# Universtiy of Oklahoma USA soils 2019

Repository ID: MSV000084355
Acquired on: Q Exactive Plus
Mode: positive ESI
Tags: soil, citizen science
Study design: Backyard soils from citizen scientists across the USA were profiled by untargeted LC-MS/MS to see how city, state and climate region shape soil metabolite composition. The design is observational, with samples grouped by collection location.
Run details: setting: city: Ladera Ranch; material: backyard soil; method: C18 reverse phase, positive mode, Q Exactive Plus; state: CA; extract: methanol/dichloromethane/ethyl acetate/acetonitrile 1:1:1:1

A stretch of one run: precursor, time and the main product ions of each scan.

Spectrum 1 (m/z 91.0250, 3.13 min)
strong (>30%): 56.9655
medium (5-30%): 53.4348 67.5105 71.4294 76.5155 79.0184
weak (<5%): 64.8649 67.7434

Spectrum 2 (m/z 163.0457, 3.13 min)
strong (>30%): 80.9455 116.9663 139.9820 140.0297 163.0457
medium (5-30%): 57.0705 84.9601 98.9557 122.0193 138.0341

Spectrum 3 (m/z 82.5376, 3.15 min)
strong (>30%): 55.0549 56.9654 71.0296
medium (5-30%): 58.9615 80.0348
weak (<5%): 56.0501 62.0243

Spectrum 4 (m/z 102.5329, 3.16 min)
strong (>30%): 56.9655 79.0183
medium (5-30%): 70.0131 88.0235
weak (<5%): 97.0284

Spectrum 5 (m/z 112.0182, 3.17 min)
strong (>30%): 56.9654 77.0133 89.0022 98.0075
medium (5-30%): 61.0403 68.0081 70.9423 86.0183
weak (<5%): 70.0657 84.0814

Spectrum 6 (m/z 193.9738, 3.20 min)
strong (>30%): 135.0440
medium (5-30%): 58.0658 107.0493
weak (<5%): 56.9655 59.0736 152.9471 170.9575

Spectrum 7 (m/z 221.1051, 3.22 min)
strong (>30%): 90.9770 174.9848 198.0007
medium (5-30%): 156.9742 179.9899
weak (<5%): 56.9655 84.9601 138.9639 175.0263

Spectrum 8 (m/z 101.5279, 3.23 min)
strong (>30%): 56.9654 79.0183
medium (5-30%): 70.0131 88.0235
weak (<5%): 61.0078

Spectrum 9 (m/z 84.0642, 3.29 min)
strong (>30%): 56.0502
medium (5-30%): 57.0705
weak (<5%): 67.0549 72.0284

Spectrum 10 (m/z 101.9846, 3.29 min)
strong (>30%): 56.9655 79.0183
medium (5-30%): 70.0131 88.0235
weak (<5%): 97.0289

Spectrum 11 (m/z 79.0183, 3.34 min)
strong (>30%): 56.9655 63.9983 79.0218
weak (<5%): 50.3010 57.8581 61.1215

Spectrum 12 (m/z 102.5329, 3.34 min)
strong (>30%): 56.9655 79.0183
medium (5-30%): 70.0131 88.0235

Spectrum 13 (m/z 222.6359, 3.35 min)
strong (>30%): 176.9804 199.9964
medium (5-30%): 72.0813 158.9695 181.9858 194.9911
weak (<5%): 174.9849 193.1223 211.1271 212.0951

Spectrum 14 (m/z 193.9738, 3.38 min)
strong (>30%): 135.0440
medium (5-30%): 56.9655 58.0658 107.0493
weak (<5%): 72.0813 152.9472 170.9578

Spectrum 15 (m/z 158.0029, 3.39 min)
strong (>30%): 97.0079 106.9921 125.0025
medium (5-30%): 78.9975 130.0079 148.0184
weak (<5%): 56.9655 60.9870 120.0234 158.0028

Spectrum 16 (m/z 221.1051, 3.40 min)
strong (>30%): 174.9848 198.0008
medium (5-30%): 90.9770 156.9740 179.9902

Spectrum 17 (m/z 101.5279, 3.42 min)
strong (>30%): 56.9654 79.0183
medium (5-30%): 70.0131 88.0235
weak (<5%): 56.0582 61.0078

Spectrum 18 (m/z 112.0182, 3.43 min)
strong (>30%): 56.9655 68.0080 77.0133 89.0022 98.0076
medium (5-30%): 61.0403 70.9423 84.0812 86.0184
weak (<5%): 62.0458

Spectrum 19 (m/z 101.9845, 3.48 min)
strong (>30%): 56.9655 79.0183
medium (5-30%): 70.0131 88.0235
weak (<5%): 97.0287

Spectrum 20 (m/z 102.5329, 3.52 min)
strong (>30%): 56.9655 79.0184
medium (5-30%): 70.0132 88.0235

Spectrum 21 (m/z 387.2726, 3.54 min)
strong (>30%): 205.1308
medium (5-30%): 70.9860 178.1203
weak (<5%): 71.0326 84.9602 270.2188 360.1398

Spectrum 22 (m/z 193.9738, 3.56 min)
strong (>30%): 135.0440
medium (5-30%): 58.0658 107.0494
weak (<5%): 56.9655 59.0736 152.9468 170.9574 176.0703

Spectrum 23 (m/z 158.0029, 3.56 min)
strong (>30%): 97.0079 106.9922 125.0025
medium (5-30%): 56.9654 78.9975 130.0079 148.0185
weak (<5%): 112.0759 120.0235 158.0025

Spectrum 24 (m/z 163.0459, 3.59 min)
strong (>30%): 116.9663 139.9820 140.0297 163.0457
medium (5-30%): 80.9455 84.9600 98.9558 122.0192 138.0342
weak (<5%): 56.9655

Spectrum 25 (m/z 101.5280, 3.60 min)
strong (>30%): 56.9655 79.0183
medium (5-30%): 70.0131 88.0235
weak (<5%): 61.0078

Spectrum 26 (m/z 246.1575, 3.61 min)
strong (>30%): 205.1309
medium (5-30%): 84.9601 178.1201 204.9279
weak (<5%): 56.9657 76.9747 156.0022 193.9456 194.9426 240.9092

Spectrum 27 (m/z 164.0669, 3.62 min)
strong (>30%): 100.0246 141.0247
medium (5-30%): 56.9655 82.0143 118.0349 120.0332 123.0405 129.0384 139.9823 140.9815

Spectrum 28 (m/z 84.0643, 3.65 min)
strong (>30%): 56.0502
medium (5-30%): 57.0705
weak (<5%): 55.0549 67.0548

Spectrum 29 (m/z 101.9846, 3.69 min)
strong (>30%): 56.9655 79.0184
medium (5-30%): 70.0131 88.0235

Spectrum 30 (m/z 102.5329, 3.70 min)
strong (>30%): 56.9655 79.0184
medium (5-30%): 70.0131 88.0235

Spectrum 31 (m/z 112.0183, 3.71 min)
strong (>30%): 56.9655 68.0080 77.0133 86.0185 89.0023 98.0076
medium (5-30%): 61.0404 70.0658 70.9424 88.9528

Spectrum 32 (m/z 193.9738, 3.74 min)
strong (>30%): 135.0440
medium (5-30%): 58.0658 107.0493
weak (<5%): 56.9655 59.0737 149.0597 170.9574 176.0701

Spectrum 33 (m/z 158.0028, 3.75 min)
strong (>30%): 97.0079 106.9921 125.0025
medium (5-30%): 78.9975 130.0079 148.0183
weak (<5%): 56.9655 60.9873 120.0237 158.0027

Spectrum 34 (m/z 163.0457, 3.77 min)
strong (>30%): 116.9662 139.9820 140.0297 163.0457
medium (5-30%): 80.9455 84.9601 98.9557 122.0191 138.0342
weak (<5%): 105.0337

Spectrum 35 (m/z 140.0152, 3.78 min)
strong (>30%): 74.0969
medium (5-30%): 56.9654 80.9455 114.0890 116.9654 116.9725
weak (<5%): 57.9356 96.0786 98.9558 111.9687

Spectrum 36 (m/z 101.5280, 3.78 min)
strong (>30%): 56.9654 79.0183
medium (5-30%): 70.0131 88.0235
weak (<5%): 61.0078

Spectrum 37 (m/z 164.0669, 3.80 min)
strong (>30%): 100.0246 141.0245
medium (5-30%): 82.0142 117.9663 118.0349 123.0401 140.0301 140.9819 164.0705
weak (<5%): 56.9655

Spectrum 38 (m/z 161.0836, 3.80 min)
strong (>30%): 138.0340
medium (5-30%): 56.9654 69.0706 78.9503 84.9602 113.9638 114.9710 120.0236 137.9866
weak (<5%): 119.9572

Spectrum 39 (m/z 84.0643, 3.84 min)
strong (>30%): 56.0502
weak (<5%): 57.0707 67.0547

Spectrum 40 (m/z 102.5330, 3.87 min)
strong (>30%): 56.9655 79.0184
medium (5-30%): 70.0131 88.0235
weak (<5%): 58.9615

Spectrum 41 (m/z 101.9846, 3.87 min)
strong (>30%): 56.9655 79.0184
medium (5-30%): 70.0131 88.0235

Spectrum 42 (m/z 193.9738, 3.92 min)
strong (>30%): 135.0441
medium (5-30%): 58.0658 107.0494
weak (<5%): 56.9656 59.0737 152.9472 170.9576 176.0707

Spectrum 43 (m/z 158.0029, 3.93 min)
strong (>30%): 97.0080 106.9922 125.0026
medium (5-30%): 56.9655 78.9976 120.0240 130.0079 148.0183
weak (<5%): 112.0758 158.0032

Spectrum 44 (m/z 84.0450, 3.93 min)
strong (>30%): 84.0449
medium (5-30%): 56.0502

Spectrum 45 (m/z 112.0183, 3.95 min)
strong (>30%): 56.9655 68.0081 77.0133 86.0185 89.0024 98.0076
medium (5-30%): 60.0452 61.0405 88.0045
weak (<5%): 70.9427

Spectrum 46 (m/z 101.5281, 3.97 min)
strong (>30%): 56.9655 79.0183
medium (5-30%): 70.0131 88.0235
weak (<5%): 59.0610 61.0078

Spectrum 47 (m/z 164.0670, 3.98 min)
strong (>30%): 100.0247 141.0248
medium (5-30%): 56.9655 71.0191 82.0142 117.9661 118.0351 123.0402 140.9825 141.0508

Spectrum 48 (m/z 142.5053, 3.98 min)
strong (>30%): 120.0237
medium (5-30%): 60.9584 72.9376 78.9975 97.0078 102.0133 113.9638
weak (<5%): 56.9428 60.9871 138.0341

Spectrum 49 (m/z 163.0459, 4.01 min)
strong (>30%): 139.9821 140.0298 163.0458
medium (5-30%): 80.9455 84.9603 116.9664 122.0193 138.0342
weak (<5%): 98.9558 105.0337

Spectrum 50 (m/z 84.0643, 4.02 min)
strong (>30%): 56.0502
weak (<5%): 57.0707 67.0548

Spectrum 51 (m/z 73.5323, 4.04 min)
strong (>30%): 56.0503 57.0343
medium (5-30%): 56.0583
weak (<5%): 63.4971 64.9623

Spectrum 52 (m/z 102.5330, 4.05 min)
strong (>30%): 56.9655 79.0184
medium (5-30%): 70.0132 88.0236

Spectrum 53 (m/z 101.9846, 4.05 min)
strong (>30%): 56.9655 79.0184
medium (5-30%): 70.0132 88.0236

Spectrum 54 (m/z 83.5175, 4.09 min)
strong (>30%): 56.0502
medium (5-30%): 55.0549 57.9208 67.0862

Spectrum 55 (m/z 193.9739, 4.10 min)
strong (>30%): 135.0440
medium (5-30%): 58.0658 107.0494
weak (<5%): 56.9656 138.0551 152.9472 170.9580 176.0705

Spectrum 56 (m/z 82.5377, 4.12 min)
strong (>30%): 55.0550 56.9655 71.0297
medium (5-30%): 70.8824

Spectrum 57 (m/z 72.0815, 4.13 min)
strong (>30%): 55.0550 72.0813
medium (5-30%): 57.0580
weak (<5%): 53.0393 55.0186 56.0502 60.9157

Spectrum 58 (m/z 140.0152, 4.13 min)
strong (>30%): 74.0970
medium (5-30%): 56.9655 114.0890 116.9653 116.9726
weak (<5%): 57.9355 69.9965 80.9456 94.0656 128.0201

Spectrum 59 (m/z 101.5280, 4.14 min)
strong (>30%): 56.9655 79.0183
medium (5-30%): 70.0131 88.0236
weak (<5%): 59.0610 61.0078 97.9917

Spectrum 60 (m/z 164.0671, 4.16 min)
strong (>30%): 100.0247 141.0247
medium (5-30%): 82.0142 118.0349 123.0404 140.0295 140.9823
weak (<5%): 84.9603 117.9660 164.0696

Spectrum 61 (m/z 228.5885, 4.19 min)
strong (>30%): 135.0804 180.0617 208.0748
medium (5-30%): 56.9655 107.0494 165.0568 171.0566 193.0696 199.0699 217.0802

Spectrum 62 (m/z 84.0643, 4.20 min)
strong (>30%): 56.0502
medium (5-30%): 70.9643
weak (<5%): 67.0546

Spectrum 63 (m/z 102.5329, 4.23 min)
strong (>30%): 56.9655 79.0184
medium (5-30%): 70.0132 88.0235
weak (<5%): 61.0078

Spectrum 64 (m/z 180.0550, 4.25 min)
strong (>30%): 56.9655
medium (5-30%): 54.0346 97.9917 116.0020 174.9848
weak (<5%): 84.9602 103.0071 134.0125 139.0177 156.9744

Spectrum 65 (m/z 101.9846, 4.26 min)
strong (>30%): 56.9655 79.0184
medium (5-30%): 70.0131 88.0235

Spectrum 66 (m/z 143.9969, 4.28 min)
strong (>30%): 84.9601
medium (5-30%): 98.0604 102.9706 120.9811
weak (<5%): 56.9655 70.0658 84.0448 98.0967 125.9865 143.9970

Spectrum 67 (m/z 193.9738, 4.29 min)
strong (>30%): 135.0440
medium (5-30%): 58.0658 107.0493
weak (<5%): 56.9654 59.0737 138.0551 152.9471 170.9576 176.0704

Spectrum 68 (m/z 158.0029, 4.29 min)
strong (>30%): 97.0079 106.9922 125.0026
medium (5-30%): 78.9976 120.0240 130.0081 148.0182
weak (<5%): 56.9655 112.0758 112.1123

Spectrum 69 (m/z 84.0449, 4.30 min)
strong (>30%): 84.0448
medium (5-30%): 56.0502

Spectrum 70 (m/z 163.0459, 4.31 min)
strong (>30%): 139.9821 140.0298 163.0459
medium (5-30%): 80.9456 84.9603 105.0339 116.9663 122.0192 138.0344
weak (<5%): 98.9560

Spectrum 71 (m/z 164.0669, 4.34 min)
strong (>30%): 100.0247 141.0247
medium (5-30%): 82.0142 118.0350 123.0403 140.0302 140.9820 141.0508
weak (<5%): 102.0915 118.0654

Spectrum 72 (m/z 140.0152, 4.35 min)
strong (>30%): 56.9655 74.0970
medium (5-30%): 114.0891 116.9660 116.9724
weak (<5%): 57.9357 80.9455 98.9619 111.9685 112.0757

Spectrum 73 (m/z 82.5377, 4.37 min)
strong (>30%): 55.0549 56.9653
medium (5-30%): 57.2431 69.6745

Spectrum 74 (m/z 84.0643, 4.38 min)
strong (>30%): 56.0502
weak (<5%): 55.0549 57.0706 67.0547

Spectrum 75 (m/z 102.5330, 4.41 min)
strong (>30%): 56.9655 79.0183
medium (5-30%): 70.0131 88.0235

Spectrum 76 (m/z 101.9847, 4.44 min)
strong (>30%): 56.9655 79.0184
medium (5-30%): 70.0132 88.0235

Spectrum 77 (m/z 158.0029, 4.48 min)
strong (>30%): 97.0079 106.9922 125.0026
medium (5-30%): 78.9976 120.0237 130.0081 148.0184
weak (<5%): 56.9656 112.0760 112.1121

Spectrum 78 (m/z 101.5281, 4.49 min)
strong (>30%): 56.9655 79.0184
medium (5-30%): 70.0131 88.0236
weak (<5%): 59.0610 61.0079 97.9917

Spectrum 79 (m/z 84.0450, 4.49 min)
strong (>30%): 84.0449
medium (5-30%): 56.0502

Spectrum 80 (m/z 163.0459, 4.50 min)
strong (>30%): 105.0338 139.9821 140.0297 163.0458
medium (5-30%): 80.9455 84.9602 116.9663 122.0194 138.0342
weak (<5%): 98.9561

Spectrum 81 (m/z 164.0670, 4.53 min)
strong (>30%): 100.0246 141.0246
medium (5-30%): 82.0141 106.0371 118.0349 123.0403 140.0300 140.9826
weak (<5%): 117.9663 164.0698

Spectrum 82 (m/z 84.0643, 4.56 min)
strong (>30%): 56.0502
weak (<5%): 67.0547

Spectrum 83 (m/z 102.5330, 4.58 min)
strong (>30%): 56.9655 79.0184
medium (5-30%): 70.0132 88.0235

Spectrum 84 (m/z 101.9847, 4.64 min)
strong (>30%): 56.9655 79.0184
medium (5-30%): 70.0131 88.0236

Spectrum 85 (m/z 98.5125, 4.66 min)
strong (>30%): 56.9655
weak (<5%): 70.0658 71.0498

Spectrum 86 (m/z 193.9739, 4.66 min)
strong (>30%): 135.0441
medium (5-30%): 58.0658 107.0494
weak (<5%): 56.9655 59.0738 152.9470 170.9576 176.0696

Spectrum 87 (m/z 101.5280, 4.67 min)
strong (>30%): 56.9655 79.0184
medium (5-30%): 70.0131 88.0236
weak (<5%): 59.0610 61.0078 97.9917

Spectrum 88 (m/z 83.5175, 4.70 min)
strong (>30%): 56.0502
medium (5-30%): 54.0477 55.6641

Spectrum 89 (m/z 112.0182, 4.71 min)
strong (>30%): 56.9655 77.0132 86.0184 89.0023 98.0073
medium (5-30%): 61.0402 64.0645 68.0079 70.9461 84.0810

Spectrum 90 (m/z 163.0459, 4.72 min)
strong (>30%): 140.0297 163.0457
medium (5-30%): 56.9656 80.9456 105.0338 116.9664 122.0191 138.0338 139.9821
weak (<5%): 84.9600

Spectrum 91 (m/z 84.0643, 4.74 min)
strong (>30%): 56.0502
medium (5-30%): 70.9107
weak (<5%): 55.0552 67.0548 70.9143

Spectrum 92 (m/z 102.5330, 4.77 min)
strong (>30%): 56.9655 79.0184
medium (5-30%): 70.0131 88.0236

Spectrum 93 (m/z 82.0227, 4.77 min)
strong (>30%): 56.9655
medium (5-30%): 70.9497 79.0184

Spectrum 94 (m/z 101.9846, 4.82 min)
strong (>30%): 56.9655 79.0184
medium (5-30%): 70.0131 88.0236
weak (<5%): 97.0287

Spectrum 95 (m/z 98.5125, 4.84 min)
strong (>30%): 56.9655
weak (<5%): 70.0658

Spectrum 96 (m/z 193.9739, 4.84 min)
strong (>30%): 135.0441
medium (5-30%): 58.0659 107.0495
weak (<5%): 56.9655 59.0736 152.9474 170.9576 176.0705

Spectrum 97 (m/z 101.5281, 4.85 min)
strong (>30%): 56.9655 79.0183
medium (5-30%): 70.0131 88.0236
weak (<5%): 59.0610 61.0078 97.9917

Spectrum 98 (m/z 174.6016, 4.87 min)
strong (>30%): 84.9601 92.9500
medium (5-30%): 56.9655 58.9611 99.9873 102.9706 113.9639 122.0193 141.9582 148.0878

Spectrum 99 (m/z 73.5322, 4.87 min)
strong (>30%): 56.0502 57.0342
medium (5-30%): 57.0707 58.9522

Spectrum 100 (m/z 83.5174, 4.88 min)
strong (>30%): 56.0502 70.9669
medium (5-30%): 77.9768

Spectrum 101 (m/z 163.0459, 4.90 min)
strong (>30%): 140.0298 163.0458
medium (5-30%): 80.9456 116.9664 122.0192 138.0341 139.9821
weak (<5%): 56.9656 84.9603 105.0337

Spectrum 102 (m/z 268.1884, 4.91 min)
strong (>30%): 250.1780 268.1864
medium (5-30%): 84.9600 234.9517 244.9358
weak (<5%): 72.9217 109.1332 112.8935 136.0617 137.8488

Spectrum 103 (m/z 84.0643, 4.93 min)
strong (>30%): 56.0502
weak (<5%): 67.0548

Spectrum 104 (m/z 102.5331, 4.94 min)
strong (>30%): 56.9655 79.0184
medium (5-30%): 70.0131 88.0236
weak (<5%): 73.0440

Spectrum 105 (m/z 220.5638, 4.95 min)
strong (>30%): 90.9771 174.9848 186.0395 195.0449
medium (5-30%): 56.9655 156.9742 179.9902 198.0007 209.0553 218.0610

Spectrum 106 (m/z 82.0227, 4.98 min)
strong (>30%): 56.9655
medium (5-30%): 67.5106 76.5156 79.0183
weak (<5%): 61.4782 71.4479

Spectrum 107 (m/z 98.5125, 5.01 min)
strong (>30%): 56.9655
weak (<5%): 70.0657

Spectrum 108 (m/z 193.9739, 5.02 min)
strong (>30%): 135.0440
medium (5-30%): 58.0658 107.0494
weak (<5%): 56.9654 59.0736 152.9472 170.9577 176.0707

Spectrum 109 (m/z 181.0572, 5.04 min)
strong (>30%): 56.9655 98.9757 116.9861 134.9967
medium (5-30%): 84.9602 97.9917 111.9683 129.9791 158.0125 181.0569

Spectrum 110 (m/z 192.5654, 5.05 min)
strong (>30%): 121.0047 130.0099
medium (5-30%): 56.9655 107.0074 111.9993 139.0152 144.0199 149.0235 153.0257 167.0413

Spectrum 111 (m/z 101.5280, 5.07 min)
strong (>30%): 56.9655 79.0184
medium (5-30%): 70.0132 88.0236
weak (<5%): 59.0610 61.0078 97.9917

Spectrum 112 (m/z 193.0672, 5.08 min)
strong (>30%): 56.9655 121.0047 130.0099
medium (5-30%): 111.9992 133.0142 139.0152 142.0195 144.0199 149.0235 153.0256

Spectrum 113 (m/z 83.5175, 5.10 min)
strong (>30%): 55.0549 56.0503 71.7218
medium (5-30%): 51.2788 70.5220

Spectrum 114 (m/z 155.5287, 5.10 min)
strong (>30%): 72.9377 113.9639 121.0048 130.0099 131.9743
medium (5-30%): 84.9601 90.9481 107.0075 116.0126 139.0150

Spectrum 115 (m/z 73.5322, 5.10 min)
strong (>30%): 56.0502 57.0343
medium (5-30%): 55.0549 57.0706 58.2091 64.0483 70.2365 70.2404

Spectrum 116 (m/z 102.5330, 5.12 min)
strong (>30%): 56.9655 79.0184
medium (5-30%): 70.0132 88.0235
weak (<5%): 97.0285

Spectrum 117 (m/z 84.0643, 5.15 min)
strong (>30%): 56.0502

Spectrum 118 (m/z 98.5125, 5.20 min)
strong (>30%): 56.9655
weak (<5%): 57.0455 70.0658
